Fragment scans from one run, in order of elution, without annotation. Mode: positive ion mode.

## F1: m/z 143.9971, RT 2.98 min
LARGE (over 50%): 121.966; 122.019. MEDIUM (10 to 50%): 84.960; 62.929; 102.970. SMALL (up to 10%): 103.956; 120.981; 97.008; 120.024; 79.019.

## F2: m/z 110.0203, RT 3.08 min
LARGE (over 50%): 87.004. MEDIUM (10 to 50%): 96.009; 88.004. SMALL (up to 10%): 97.010; 88.023; 79.018; 77.999.

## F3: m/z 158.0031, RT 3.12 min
LARGE (over 50%): 125.003. MEDIUM (10 to 50%): 97.008; 106.992; 128.951; 55.935; 146.961; 135.946; 153.956. SMALL (up to 10%): 125.961; 113.964; 131.975; 72.937; 88.968; 90.948.

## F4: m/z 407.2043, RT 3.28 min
LARGE (over 50%): 407.203. SMALL (up to 10%): 184.076; 389.199; 185.101; 84.045; 120.082; 104.108; 226.248; 94.973.

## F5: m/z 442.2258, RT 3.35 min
LARGE (over 50%): 424.215. MEDIUM (10 to 50%): 425.219; 216.069; 442.226; 426.222. SMALL (up to 10%): 406.206; 310.115; 185.099; 424.161.

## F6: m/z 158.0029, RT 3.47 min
LARGE (over 50%): 125.003. MEDIUM (10 to 50%): 97.008; 106.992; 128.951; 55.935; 146.961; 135.947; 153.956. SMALL (up to 10%): 113.964; 125.961; 131.975; 90.948; 88.969; 72.937.

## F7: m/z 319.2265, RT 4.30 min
LARGE (over 50%): 301.216; 81.070; 95.086; 319.231; 93.071; 105.070; 119.086; 283.210. MEDIUM (10 to 50%): 121.103; 109.102; 197.136; 67.055; 69.071; 107.087.

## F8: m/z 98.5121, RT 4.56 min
LARGE (over 50%): 87.004. MEDIUM (10 to 50%): 56.965; 88.004; 97.010; 96.009; 72.937. SMALL (up to 10%): 90.948; 83.086; 78.000.

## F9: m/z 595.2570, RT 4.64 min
LARGE (over 50%): 595.256; 567.261; 568.264; 416.199. MEDIUM (10 to 50%): 460.197; 414.189; 402.187; 417.207; 251.120; 401.175. SMALL (up to 10%): 372.177; 343.133; 235.125; 264.152.

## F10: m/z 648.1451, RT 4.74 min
LARGE (over 50%): 648.148. MEDIUM (10 to 50%): 616.186; 615.179. SMALL (up to 10%): 412.912; 177.941; 72.082; 217.164; 605.861; 290.877; 150.985; 87.006.

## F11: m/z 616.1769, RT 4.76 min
LARGE (over 50%): 616.177. MEDIUM (10 to 50%): 557.164; 558.166; 498.151. SMALL (up to 10%): 499.154; 559.169.

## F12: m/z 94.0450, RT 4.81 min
LARGE (over 50%): 71.029. MEDIUM (10 to 50%): 80.035; 72.028. SMALL (up to 10%): 67.055; 91.001; 92.000; 81.034.

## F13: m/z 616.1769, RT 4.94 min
LARGE (over 50%): 616.177. MEDIUM (10 to 50%): 557.164; 558.167. SMALL (up to 10%): 498.150; 499.155; 559.171.

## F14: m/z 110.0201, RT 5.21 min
LARGE (over 50%): 87.004; 88.004. MEDIUM (10 to 50%): 97.010; 96.009. SMALL (up to 10%): 77.999; 89.002.

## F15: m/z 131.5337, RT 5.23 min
LARGE (over 50%): 88.004; 87.004; 97.010. MEDIUM (10 to 50%): 89.002; 113.964; 98.007; 115.964; 96.009. SMALL (up to 10%): 117.960; 121.966; 100.014; 116.972; 86.097; 62.929.

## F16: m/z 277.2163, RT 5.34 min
LARGE (over 50%): 95.086; 81.070; 93.070; 121.101; 277.220; 135.117; 107.086; 235.169; 67.055; 109.101. MEDIUM (10 to 50%): 79.054; 179.143; 69.070; 71.086.

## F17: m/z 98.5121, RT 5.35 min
LARGE (over 50%): 87.004; 88.004; 97.010. MEDIUM (10 to 50%): 72.937; 96.009. SMALL (up to 10%): 90.948; 83.086; 77.999; 89.002.

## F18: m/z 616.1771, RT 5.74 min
LARGE (over 50%): 616.177. MEDIUM (10 to 50%): 557.164; 558.167; 498.150. SMALL (up to 10%): 544.158; 499.153; 85.076; 559.168; 485.143; 545.167.

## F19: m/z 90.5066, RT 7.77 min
LARGE (over 50%): 88.004. MEDIUM (10 to 50%): 89.002; 57.935; 87.004. SMALL (up to 10%): 84.946; 72.937; 59.931.

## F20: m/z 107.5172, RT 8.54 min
LARGE (over 50%): 86.006. MEDIUM (10 to 50%): 67.935; 97.010; 95.012; 88.004. SMALL (up to 10%): 72.937; 77.001; 67.055.

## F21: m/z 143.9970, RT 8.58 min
LARGE (over 50%): 84.960; 122.019. MEDIUM (10 to 50%): 121.966; 102.970; 116.972; 120.981. SMALL (up to 10%): 97.008; 120.024; 72.937; 113.964; 114.965; 118.968; 62.929; 90.948.

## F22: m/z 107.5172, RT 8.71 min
LARGE (over 50%): 86.006. MEDIUM (10 to 50%): 67.935; 95.012; 97.009. SMALL (up to 10%): 85.007; 88.005.

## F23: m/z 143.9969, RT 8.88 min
LARGE (over 50%): 122.019; 84.960. MEDIUM (10 to 50%): 121.966; 102.970; 120.981; 116.972. SMALL (up to 10%): 97.008; 120.024; 62.929; 72.937.

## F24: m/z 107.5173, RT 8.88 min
LARGE (over 50%): 86.006. MEDIUM (10 to 50%): 67.935; 95.012; 97.009. SMALL (up to 10%): 88.005; 85.007.

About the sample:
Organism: Mus musculus
MS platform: Q-Exactive
Preparation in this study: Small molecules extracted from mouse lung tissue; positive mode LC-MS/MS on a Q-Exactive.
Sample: medium: high-fat diet; method: positive mode LC-MS/MS, Q-Exactive; material: lung tissue; genotype: LDLR knockout
Data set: Mouse Lung Tissue Extract
